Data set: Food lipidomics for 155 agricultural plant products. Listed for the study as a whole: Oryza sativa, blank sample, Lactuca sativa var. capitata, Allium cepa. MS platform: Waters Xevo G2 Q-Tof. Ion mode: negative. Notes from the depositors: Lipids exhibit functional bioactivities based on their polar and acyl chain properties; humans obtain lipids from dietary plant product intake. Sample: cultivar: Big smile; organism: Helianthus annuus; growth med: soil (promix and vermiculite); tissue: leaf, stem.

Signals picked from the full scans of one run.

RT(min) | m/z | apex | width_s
2.16 | 627.3651 | 3.4e2 | 4
2.16 | 841.4856 | 2.7e2 | 3
2.16 | 495.2806 | 3.2e2 | 6
2.17 | 662.3366 | 3.6e2 | 4
2.17 | 801.4872 | 2.2e2 | 5
2.18 | 199.8030 | 6.5e2 | 5
2.18 | 662.3255 | 4.7e2 | 4
2.18 | 724.3460 | 1.6e2 | 7
2.21 | 195.8107 | 3.2e2 | 5
2.21 | 769.4288 | 1.6e2 | 5
2.22 | 525.1333 | 2.8e2 | 3
2.22 | 144.9217 | 2.7e2 | 4
2.22 | 467.2415 | 2.2e2 | 4
2.23 | 813.4747 | 7.1e2 | 4
2.23 | 620.1066 | 6.4e2 | 3
2.23 | 861.5026 | 3.5e2 | 4
2.23 | 564.0889 | 3.2e2 | 4
2.23 | 437.3231 | 2.4e2 | 5
2.23 | 271.2234 | 2.2e2 | 5
2.24 | 197.8055 | 4.6e2 | 4
2.24 | 545.1915 | 2.8e2 | 3
2.26 | 761.4063 | 2.4e2 | 2
2.26 | 142.8814 | 4.2e2 | 3
2.26 | 867.5060 | 2.4e2 | 4
2.26 | 435.3076 | 1.6e2 | 1
2.26 | 661.4241 | 3.9e2 | 3
2.26 | 622.1242 | 2.0e2 | 2
2.27 | 109.0369 | 3.9e2 | 5
2.27 | 451.2976 | 2.5e2 | 2
2.27 | 322.7162 | 1.8e2 | 2
2.27 | 660.4262 | 5.4e2 | 2
2.27 | 195.8084 | 3.8e2 | 3
2.27 | 669.4427 | 1.9e2 | 2
2.28 | 320.7131 | 3.2e2 | 2
2.28 | 221.8407 | 4.6e2 | 4
2.28 | 672.4694 | 3.1e2 | 4
2.29 | 696.4700 | 2.9e2 | 4
2.29 | 451.3463 | 2.4e2 | 3
2.29 | 672.4598 | 3.0e2 | 2
2.29 | 219.8424 | 5.8e2 | 3
